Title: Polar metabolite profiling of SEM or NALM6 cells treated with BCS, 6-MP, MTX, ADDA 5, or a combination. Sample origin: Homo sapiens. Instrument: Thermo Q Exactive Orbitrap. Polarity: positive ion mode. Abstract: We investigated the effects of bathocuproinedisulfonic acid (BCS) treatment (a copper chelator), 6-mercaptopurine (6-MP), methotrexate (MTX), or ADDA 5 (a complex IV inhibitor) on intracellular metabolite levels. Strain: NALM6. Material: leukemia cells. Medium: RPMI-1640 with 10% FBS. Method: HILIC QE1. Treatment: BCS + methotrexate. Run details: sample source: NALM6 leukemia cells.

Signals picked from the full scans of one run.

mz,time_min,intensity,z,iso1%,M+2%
212.149,2.57,3.9e5,-,-,-
240.180,2.57,3.5e5,-,-,-
386.162,2.57,2.5e5,-,-,-
664.456,2.57,2.4e5,-,-,-
300.289,2.57,2.4e5,-,-,-
804.550,2.57,2.3e5,-,-,-
226.082,2.57,2.2e5,-,-,-
167.154,2.57,2.1e5,-,-,-
410.374,2.57,2.0e5,-,-,-
386.976,2.57,1.8e5,-,-,-
222.087,2.57,1.8e5,-,-,-
147.080,2.57,1.5e5,-,-,-
139.086,2.60,5.5e5,-,-,-
152.070,2.60,2.0e5,-,-,-
221.091,2.62,6.8e5,-,-,-
167.091,2.62,5.0e5,-,-,-
206.092,2.62,3.8e5,-,-,-
167.138,2.62,3.7e5,-,-,-
167.069,2.62,3.0e5,-,-,-
137.066,2.62,2.8e5,-,-,-
167.067,2.62,2.7e5,-,-,-
112.075,2.62,2.7e5,-,-,-
274.273,2.62,2.7e5,-,-,-
210.069,2.62,2.6e5,-,-,-
167.095,2.62,2.5e5,-,-,-
226.118,2.62,2.3e5,-,-,-
289.129,2.62,2.1e5,-,-,-
548.228,2.62,2.1e5,-,-,-
147.091,2.62,1.9e5,-,-,-
312.126,2.62,1.7e5,-,-,-
448.232,2.62,1.7e5,-,-,-
117.066,2.62,1.6e5,-,-,-
236.103,2.62,1.5e5,-,-,-
334.048,2.62,1.4e5,-,-,-
150.127,2.62,1.3e5,-,-,-
374.362,2.62,1.2e5,-,-,-
167.072,2.65,7.8e5,-,-,-
167.087,2.65,7.4e5,-,-,-
721.506,2.65,7.2e5,-,-,-
340.144,2.65,7.2e5,-,-,-
518.256,2.65,6.0e5,-,-,-
312.114,2.65,5.6e5,-,-,-
770.563,2.65,5.5e5,-,-,-
193.077,2.65,4.8e5,-,-,-
537.191,2.65,3.9e5,-,-,-
271.055,2.65,3.7e5,-,-,-
444.379,2.65,3.6e5,-,-,-
385.096,2.65,3.3e5,-,-,-
138.078,2.65,2.7e5,-,-,-
445.177,2.65,2.6e5,-,-,-
199.071,2.65,2.6e5,-,-,-
188.128,2.65,2.5e5,-,-,-
330.336,2.65,2.2e5,-,-,-
428.384,2.65,2.1e5,-,-,-
419.113,2.65,2.1e5,-,-,-
128.070,2.65,2.1e5,-,-,-
359.371,2.65,2.1e5,-,-,-
350.157,2.65,2.1e5,-,-,-
136.112,2.65,1.4e5,-,-,-
181.097,2.65,1.4e5,-,-,-
91.723,2.65,1.2e5,-,-,-
266.113,2.68,7.2e5,-,-,-
524.097,2.68,5.7e5,-,-,-
475.073,2.68,5.3e5,-,-,-
328.109,2.68,4.5e5,-,-,-
208.108,2.68,4.0e5,-,-,-
160.075,2.68,4.0e5,-,-,-
324.064,2.68,3.8e5,-,-,-
224.102,2.68,3.5e5,-,-,-
396.199,2.68,3.3e5,-,-,-
461.358,2.68,2.7e5,-,-,-
362.157,2.68,2.6e5,-,-,-
502.243,2.68,2.4e5,-,-,-
356.167,2.68,2.4e5,-,-,-
182.092,2.68,2.3e5,-,-,-
708.510,2.68,2.1e5,-,-,-
681.483,2.68,2.1e5,-,-,-
338.157,2.68,2.1e5,-,-,-
172.096,2.68,2.1e5,-,-,-
142.122,2.68,2.0e5,-,-,-
158.117,2.68,1.9e5,-,-,-
159.157,2.68,1.8e5,-,-,-
234.148,2.68,1.8e5,-,-,-
166.086,2.68,1.6e5,-,-,-
270.115,2.68,1.5e5,-,-,-
119.089,2.68,1.5e5,-,-,-
211.107,2.68,1.2e5,-,-,-
135.055,2.71,4.5e5,-,-,-
138.055,2.71,4.4e5,-,-,-
203.062,2.71,3.4e5,-,-,-
109.076,2.71,3.3e5,-,-,-
214.107,2.71,3.1e5,-,-,-
181.026,2.71,3.0e5,-,-,-
104.070,2.71,2.9e5,-,-,-
107.060,2.71,2.9e5,-,-,-
325.156,2.71,2.5e5,-,-,-
89.060,2.71,2.4e5,-,-,-
352.059,2.71,2.2e5,-,-,-
659.074,2.71,2.0e5,-,-,-
367.059,2.71,1.9e5,-,-,-
314.341,2.71,1.9e5,-,-,-
108.068,2.71,1.7e5,-,-,-
209.092,2.71,1.6e5,-,-,-
301.089,2.71,1.6e5,-,-,-
142.061,2.71,1.4e5,-,-,-
309.108,2.71,1.3e5,-,-,-
124.049,2.73,5.6e5,-,-,-
151.050,2.73,3.0e5,-,-,-
161.082,2.73,2.6e5,-,-,-
168.123,2.76,7.1e5,-,-,-
203.175,2.76,1.9e5,-,-,-
189.113,2.76,1.9e5,-,-,-
193.158,2.76,1.8e5,-,-,-
282.115,2.76,1.5e5,-,-,-
138.091,2.79,6.9e5,-,-,-
225.086,2.79,6.6e5,-,-,-
199.107,2.79,5.3e5,-,-,-
130.086,2.79,4.5e5,-,-,-
281.139,2.79,4.2e5,-,-,-
184.060,2.79,2.8e5,-,-,-
163.050,2.79,2.6e5,-,-,-
136.021,2.79,2.4e5,-,-,-
124.098,2.79,2.3e5,-,-,-
100.082,2.79,1.9e5,-,-,-
127.050,2.79,1.8e5,-,-,-
341.043,2.79,1.8e5,-,-,-
237.086,2.79,1.7e5,-,-,-
200.183,2.79,1.6e5,-,-,-
100.075,2.79,1.4e5,-,-,-
157.133,2.79,1.3e5,-,-,-
283.092,2.81,5.5e5,-,-,-
208.154,2.81,4.4e5,-,-,-
226.070,2.81,2.9e5,-,-,-
471.034,2.81,2.0e5,-,-,-
95.060,2.84,6.0e5,-,-,-
433.330,2.87,9.8e4,-,-,-
124.123,2.89,6.0e5,-,-,-
124.096,2.89,5.5e5,-,-,-
124.077,2.89,3.7e5,-,-,-
256.092,2.92,7.5e5,-,-,-
101.071,2.92,6.1e5,-,-,-
297.107,2.92,5.7e5,-,-,-
834.598,2.92,5.6e5,-,-,-
99.055,2.92,5.6e5,-,-,-
87.092,2.92,5.5e5,-,-,-
170.044,2.92,4.5e5,-,-,-
268.129,2.92,4.1e5,-,-,-
438.220,2.92,3.8e5,-,-,-
204.123,2.92,3.5e5,-,-,-
198.095,2.92,3.2e5,-,-,-
103.086,2.92,3.1e5,-,-,-
299.087,2.92,2.9e5,-,-,-
190.061,2.92,2.7e5,-,-,-
327.118,2.92,2.7e5,-,-,-
283.078,2.92,2.7e5,-,-,-
267.097,2.92,2.6e5,-,-,-
188.055,2.92,2.5e5,-,-,-
126.102,2.92,2.5e5,-,-,-
180.065,2.92,2.3e5,-,-,-
154.097,2.92,2.3e5,-,-,-
178.097,2.92,2.3e5,-,-,-
202.108,2.92,2.3e5,-,-,-
371.108,2.92,2.3e5,-,-,-
418.070,2.92,2.1e5,-,-,-
472.915,2.92,2.1e5,-,-,-
155.075,2.92,2.0e5,-,-,-
206.066,2.92,1.9e5,-,-,-
164.082,2.92,1.9e5,-,-,-
548.228,2.92,1.7e5,-,-,-
313.117,2.92,1.7e5,-,-,-
142.097,2.92,1.6e5,-,-,-
197.103,2.92,1.6e5,-,-,-
283.056,2.92,1.5e5,-,-,-
422.977,2.92,1.5e5,-,-,-
87.055,2.92,1.4e5,-,-,-
421.334,2.92,1.4e5,-,-,-
207.124,2.92,1.4e5,-,-,-
124.039,2.92,1.3e5,-,-,-
115.087,2.92,1.2e5,-,-,-
325.102,2.95,7.7e5,-,-,-
167.092,2.95,7.4e5,-,-,-
878.877,2.95,6.3e5,-,-,-
234.133,2.95,6.3e5,-,-,-
227.102,2.95,5.2e5,-,-,-
156.076,2.95,4.9e5,-,-,-
211.071,2.95,4.5e5,-,-,-
355.063,2.95,4.4e5,-,-,-
196.119,2.95,4.4e5,-,-,-
498.879,2.95,3.6e5,-,-,-
220.071,2.95,3.5e5,-,-,-
99.068,2.95,3.1e5,-,-,-
307.037,2.95,2.8e5,-,-,-
134.081,2.95,2.2e5,-,-,-
316.041,2.95,2.2e5,-,-,-
239.102,2.95,2.1e5,-,-,-
212.103,2.95,2.1e5,-,-,-
210.087,2.95,2.0e5,-,-,-
281.113,2.95,1.9e5,-,-,-
299.123,2.95,1.8e5,-,-,-
194.092,2.95,1.8e5,-,-,-
